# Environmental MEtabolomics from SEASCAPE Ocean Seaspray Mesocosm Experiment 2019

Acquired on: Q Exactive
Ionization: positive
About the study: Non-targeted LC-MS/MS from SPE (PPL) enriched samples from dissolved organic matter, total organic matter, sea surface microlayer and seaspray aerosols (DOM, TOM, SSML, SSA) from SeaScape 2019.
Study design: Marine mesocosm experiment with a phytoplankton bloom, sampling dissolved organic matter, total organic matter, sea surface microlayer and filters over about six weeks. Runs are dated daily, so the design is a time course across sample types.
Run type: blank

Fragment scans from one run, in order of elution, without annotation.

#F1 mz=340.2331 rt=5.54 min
# >50%
282.0764
# 15-50%
87.0438
# 4-15%
69.9455,76.9561,155.1469,175.0960,198.1972,240.9771,285.3434,322.2498

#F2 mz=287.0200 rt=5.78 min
# >50%
156.0112
# 15-50%
108.0441
# 4-15%
158.0066,177.0675,242.1747
# <4%
68.0491,92.0493,110.0596,132.0138,287.0181

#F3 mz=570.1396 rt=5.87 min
# >50%
218.0236,262.0135
# 15-50%
110.0726,200.0130
# 4-15%
203.0009,280.0266
# <4%
104.0035,134.9555,337.1969,484.4057

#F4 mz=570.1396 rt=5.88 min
# >50%
218.0238,262.0137
# 15-50%
110.0727,200.0131
# 4-15%
95.0493,170.0032,280.0266
# <4%
66.9238,69.0568,559.4982

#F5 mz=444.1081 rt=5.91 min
# >50%
242.0233,290.0446
# 4-15%
107.8831,140.1549,173.9962,187.9755,218.9937,235.9984,272.0324,308.3595

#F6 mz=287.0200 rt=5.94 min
# >50%
156.0111
# 15-50%
108.0440
# 4-15%
132.0134,158.0066
# <4%
68.0492,92.0493,110.0599,177.0673,287.0176

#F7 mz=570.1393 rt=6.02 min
# >50%
218.0236,262.0133
# 15-50%
110.0724,200.0129
# 4-15%
170.0020,202.9997,244.0028,280.0232
# <4%
216.0066,241.0386

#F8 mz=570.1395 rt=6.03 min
# >50%
218.0236,262.0135
# 15-50%
110.0726,200.0129
# 4-15%
170.0028,203.0000,244.0024,280.0253
# <4%
95.0499,285.0293

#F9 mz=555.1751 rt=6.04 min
# >50%
247.0489
# 15-50%
265.0595
# 4-15%
229.0379
# <4%
270.0651,383.1018,401.1124

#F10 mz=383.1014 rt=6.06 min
# >50%
247.0488
# 15-50%
265.0594
# 4-15%
221.0695,229.0379
# <4%
56.9646,203.0592,270.0644

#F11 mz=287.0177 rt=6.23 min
# >50%
156.0114
# 15-50%
108.0442
# 4-15%
132.0136,158.0069,177.0676
# <4%
68.0492,92.0493,110.0599

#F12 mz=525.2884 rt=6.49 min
# >50%
525.3036
# 4-15%
525.1901,525.2261
# <4%
525.3862

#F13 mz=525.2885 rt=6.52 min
# >50%
525.3052
# 4-15%
525.1910,525.2271
# <4%
525.3866

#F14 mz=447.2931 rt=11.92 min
# >50%
447.2926
# 4-15%
446.2809,447.2155,447.2394
# <4%
446.2038,446.2287

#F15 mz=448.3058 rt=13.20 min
# >50%
355.2624
# 15-50%
147.1162,319.2432,337.2545,345.3306,370.1229
# 4-15%
161.1322,163.9685,219.1751,269.1774

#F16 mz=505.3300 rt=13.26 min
# >50%
505.3340
# 15-50%
504.3221
# 4-15%
505.2416,505.2712
# <4%
504.2301,504.2618

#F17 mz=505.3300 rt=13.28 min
# >50%
505.3341
# 15-50%
504.3224
# 4-15%
505.2416,505.2710
# <4%
504.2306,504.2614

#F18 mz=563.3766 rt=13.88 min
# >50%
563.3958
# 4-15%
563.2678,563.3087

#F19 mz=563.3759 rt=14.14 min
# >50%
563.3943
# 4-15%
563.2666,563.3061

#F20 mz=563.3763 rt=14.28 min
# >50%
563.3964
# 4-15%
563.2665,563.3093

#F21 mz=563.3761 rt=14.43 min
# >50%
563.3961
# 4-15%
563.2672,563.3091

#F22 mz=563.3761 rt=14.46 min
# >50%
563.3954
# 4-15%
563.2670,563.3077
# <4%
562.3843

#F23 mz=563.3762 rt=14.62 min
# >50%
563.3932
# 4-15%
562.3642,563.2667,563.3049
# <4%
562.2942

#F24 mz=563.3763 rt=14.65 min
# >50%
147.0654

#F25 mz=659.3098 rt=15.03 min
# >50%
367.1423,385.1529
# 15-50%
311.0798
# 4-15%
293.0692,323.1526,329.0908,349.1312
# <4%
341.1634,390.1581,641.3007

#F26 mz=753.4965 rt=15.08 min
# >50%
195.2387,204.0060,341.1467,345.1942,350.0224,375.7156,382.1189,466.8985,659.7249,691.1031

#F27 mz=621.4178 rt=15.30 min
# >50%
621.4421
# 4-15%
621.2910,621.3416
# <4%
621.5450

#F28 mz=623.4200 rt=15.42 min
# >50%
59.9916,130.9747,151.8470,238.1080,270.0985,320.3271,431.3583,473.1162,512.0430,570.4709

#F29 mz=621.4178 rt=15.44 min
# >50%
621.4392
# 4-15%
621.2916,621.3385
# <4%
621.5453

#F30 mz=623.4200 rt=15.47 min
# >50%
68.9754,71.0046,104.9446,112.1350,138.9501,187.7915,195.9637,259.7481,391.8512,478.1307

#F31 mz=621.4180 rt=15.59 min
# >50%
621.4406
# 4-15%
621.2917,621.3403
# <4%
621.5454

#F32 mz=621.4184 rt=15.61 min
# >50%
621.4415
# 4-15%
621.2922,621.3409
# <4%
621.5458

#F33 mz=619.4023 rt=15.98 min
# >50%
222.8655

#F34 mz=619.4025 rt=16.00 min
# >50%
619.4256
# 4-15%
619.2776,619.3239

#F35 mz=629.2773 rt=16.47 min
# >50%
399.1616,469.2050
# 15-50%
193.0498,400.1729
# 4-15%
77.9973,82.1148,249.0746,302.1009,470.2166,507.0702

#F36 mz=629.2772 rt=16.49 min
# >50%
399.1621,469.2036
# 4-15%
193.0495,249.0761,253.1064,321.2916,400.1760,435.2993,478.8460,624.1679

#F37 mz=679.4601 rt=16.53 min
# >50%
679.4930
# 15-50%
679.3759
# 4-15%
679.3159,679.6039

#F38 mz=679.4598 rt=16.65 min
# >50%
679.4903
# 15-50%
679.3724
# 4-15%
679.3167

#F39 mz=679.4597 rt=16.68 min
# >50%
679.4932
# 15-50%
679.3765
# 4-15%
679.3153,679.6035

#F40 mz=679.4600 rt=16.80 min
# >50%
679.4932
# 15-50%
679.3762
# 4-15%
679.3171,679.6050

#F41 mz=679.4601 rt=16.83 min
# >50%
347.1930

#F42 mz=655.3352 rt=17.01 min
# >50%
369.1518,455.2251
# 15-50%
303.9294,423.2072,437.2259,441.2184,509.2733,527.2969,569.2744
# 4-15%
309.1689

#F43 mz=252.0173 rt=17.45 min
# >50%
229.0013,237.1117,247.0115
# 15-50%
163.0753,205.0864,231.0004,234.1487,249.0096
# 4-15%
210.1221,234.1148

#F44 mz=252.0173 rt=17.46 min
# >50%
229.0014,234.1489,247.0120
# 15-50%
163.0751,230.9980,234.1118,237.1118,249.0105
# 4-15%
104.1071,248.9907

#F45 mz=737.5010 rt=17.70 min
# >50%
353.1760

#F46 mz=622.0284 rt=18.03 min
# >50%
393.9705,477.9893,540.0060,622.0291
# 15-50%
323.1231,331.9539,413.9768,455.9875,475.9937,558.0167

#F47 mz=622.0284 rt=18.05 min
# >50%
393.9706,477.9894,540.0061
# 15-50%
331.9539,351.9602,413.9771,415.9727,455.9874,475.9936,558.0165

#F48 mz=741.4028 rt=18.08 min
# >50%
455.2253
# 15-50%
129.0553,147.0661,287.1863,523.2880,669.3801
# 4-15%
430.3481,490.2192,612.7463,709.9983

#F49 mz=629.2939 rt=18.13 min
# >50%
277.1158,303.0954
# 15-50%
349.1888,451.1586,523.2313
# 4-15%
278.1198,375.1682,497.2532
# <4%
524.2501,541.2552

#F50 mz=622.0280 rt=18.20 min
# >50%
540.0238
# 15-50%
331.9530,351.9594,393.9702,413.9774,415.9713,455.9867,475.9934,478.0019,558.0355

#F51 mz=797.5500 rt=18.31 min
# >50%
64.0525,74.8787,80.9930,96.0074,125.8764,191.9598,263.9199,412.6596,485.4353,725.9645

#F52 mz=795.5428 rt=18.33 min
# >50%
389.2584

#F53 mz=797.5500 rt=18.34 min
# >50%
95.1299,124.9157,124.9939,291.1119,344.9957,408.2277,437.7044,438.9340,466.7821,737.9991

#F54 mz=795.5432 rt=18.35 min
# >50%
795.5912
# 15-50%
795.4410
# 4-15%
795.3603,795.7280

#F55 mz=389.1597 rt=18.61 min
# >50%
247.0453
# 15-50%
171.0139,323.0765
# 4-15%
305.0661
# <4%
229.0335,287.0548,323.0443

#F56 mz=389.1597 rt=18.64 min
# >50%
247.0453
# 15-50%
171.0140,323.0766
# 4-15%
305.0658
# <4%
91.0540,229.0338,287.0553

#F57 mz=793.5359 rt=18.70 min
# >50%
91.0237,102.9659,132.1146,148.8528,205.7604,272.8292,430.1012,746.9900

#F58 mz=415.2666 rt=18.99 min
# >50%
415.2638
# <4%
129.0549,147.0657

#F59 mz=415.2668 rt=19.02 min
# >50%
415.2610
# <4%
89.0595,101.0595,111.0440,129.0547,133.0858,147.0653,201.1120

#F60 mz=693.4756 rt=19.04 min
# >50%
525.3021

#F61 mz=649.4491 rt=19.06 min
# >50%
481.2627

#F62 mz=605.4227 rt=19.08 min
# >50%
437.2368

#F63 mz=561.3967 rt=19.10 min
# >50%
393.2103

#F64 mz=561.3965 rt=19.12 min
# >50%
393.2083

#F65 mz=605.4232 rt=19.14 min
# >50%
437.2348

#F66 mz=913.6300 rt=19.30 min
# >50%
81.0721,130.0891,333.3538,445.3807,465.1492,690.4514,702.3021,751.7209,754.4273,761.6390

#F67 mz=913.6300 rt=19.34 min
# >50%
183.9211,191.8804,216.9703,244.8696,247.0078,339.2721,436.1668,478.4415,856.0383,907.5107

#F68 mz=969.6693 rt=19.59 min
# >50%
95.9171,202.7997,222.0191,239.8393,264.2553,472.3511,532.4459,540.4564,583.4948,620.2871

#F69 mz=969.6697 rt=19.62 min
# >50%
367.1405,368.1451
# 15-50%
126.0005,140.1268,240.1055,247.0391,281.1010,310.9037,423.3856,774.5287

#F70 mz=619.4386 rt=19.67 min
# >50%
563.3019

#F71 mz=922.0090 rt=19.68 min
# >50%
321.9295,453.9495,565.9626,677.9763,922.0103
# 15-50%
247.9326,250.9122,341.9357,433.9430,789.9896

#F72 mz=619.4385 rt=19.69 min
# >50%
619.4601
# 4-15%
619.3134,619.3599
# <4%
619.5646

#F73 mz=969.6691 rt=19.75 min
# >50%
520.4815,816.4224,959.8663

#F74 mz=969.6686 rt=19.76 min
# >50%
79.0621,152.0222,217.9973,316.1821,331.2117,463.9914,522.7635,525.2178,549.2667,602.7371

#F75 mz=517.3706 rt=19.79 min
# >50%
517.3868
# 4-15%
517.2750,517.3096
# <4%
517.4662

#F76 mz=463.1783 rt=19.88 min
# >50%
305.0325
# 4-15%
229.0012,247.0118,287.0215,303.0533,323.0430
# <4%
227.0222,285.0424

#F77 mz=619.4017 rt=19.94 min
# >50%
619.4240
# 4-15%
619.2773,619.3226
# <4%
618.4487,619.5268

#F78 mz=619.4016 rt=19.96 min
# >50%
619.4275
# 4-15%
619.2776,619.3249
# <4%
619.5269

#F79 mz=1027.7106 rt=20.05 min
# >50%
140.8872,725.8270,740.2727,993.0076

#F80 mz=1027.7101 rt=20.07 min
# >50%
155.0532,159.8378,185.8432,409.3091,687.2646,751.5485,754.1291,819.1087,889.3059,970.2927

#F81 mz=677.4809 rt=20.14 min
# >50%
671.7450

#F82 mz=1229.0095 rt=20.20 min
# >50%
330.9059,404.9025,516.9160
# 15-50%
247.9324,321.9287,536.9252,628.9530,648.9604
# 4-15%
424.9154,740.9747

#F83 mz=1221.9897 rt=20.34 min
# >50%
247.9324,250.9121
# 15-50%
245.9371,391.9326,553.9425
# 4-15%
95.0102,265.9428,389.9371,392.9142,533.9366

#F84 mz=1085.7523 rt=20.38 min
# >50%
92.0434,119.0229,146.0753,227.7760,382.2230,461.4367,563.2269,663.2502,764.5038,1003.2894

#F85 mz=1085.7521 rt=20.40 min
# >50%
61.9223,86.9817,158.1370,202.7905,218.7811,446.7774,505.2865,739.0260

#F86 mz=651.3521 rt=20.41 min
# >50%
233.1535,247.1329
# 15-50%
347.1498,389.0614,389.1603,403.1472,549.3040,563.3213
# 4-15%
345.1743,591.3520

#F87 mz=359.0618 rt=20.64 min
# >50%
268.9785,286.9890,359.0617
# 15-50%
304.9996
# 4-15%
272.9736,283.0305,285.0096,288.9682,303.0203,345.0096

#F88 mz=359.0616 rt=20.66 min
# >50%
268.9781,286.9887,359.0609
# 15-50%
304.9992
# 4-15%
272.9727,283.0302,285.0091,288.9678,303.0203,345.0094

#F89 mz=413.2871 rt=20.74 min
# >50%
413.2852
# <4%
338.2552

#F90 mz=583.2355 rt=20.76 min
# >50%
75.9585,90.9524,109.0103,136.1288,147.0567,192.0630,254.7659,372.8543,388.1675,571.9127

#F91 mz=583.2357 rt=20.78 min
# >50%
63.9147,104.1294,157.9008,166.7947,210.9982,224.8080,247.9893,268.1689,342.2999,354.4142

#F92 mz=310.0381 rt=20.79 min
# >50%
305.0326
# 4-15%
229.0013,247.0119,287.0215

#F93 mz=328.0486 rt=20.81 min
# >50%
305.0327
# 15-50%
229.0013
# 4-15%
247.0119,287.0222,307.0121,323.0435

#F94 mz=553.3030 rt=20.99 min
# >50%
169.0677,233.1551,375.1675
# 15-50%
230.0839,240.0891,331.0119,395.2290,399.3139,410.2529
# 4-15%
192.2467

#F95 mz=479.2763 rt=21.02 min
# >50%
394.2108
# 15-50%
379.1877,423.2538
# 4-15%
233.1550,269.1204,311.1270,325.1793,381.2493,391.1958,394.1692

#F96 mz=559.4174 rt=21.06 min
# >50%
233.1545

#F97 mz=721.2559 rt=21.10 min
# >50%
171.0474,247.0452
# 15-50%
323.0770,525.1271,543.1395
# 4-15%
171.0144,229.0193,230.9973,467.1360,619.1793

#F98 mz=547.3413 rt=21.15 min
# >50%
319.1328,375.1953
# 15-50%
263.0702,351.1589,376.1987,431.2578
# 4-15%
295.0964,320.1361,407.2216,463.2839

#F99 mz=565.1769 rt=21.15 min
# >50%
233.1533
# 15-50%
269.1379
# 4-15%
63.0501,65.9962,157.8622,207.9959,224.1575,338.1718,353.8903,389.0403

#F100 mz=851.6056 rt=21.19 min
# >50%
148.1688
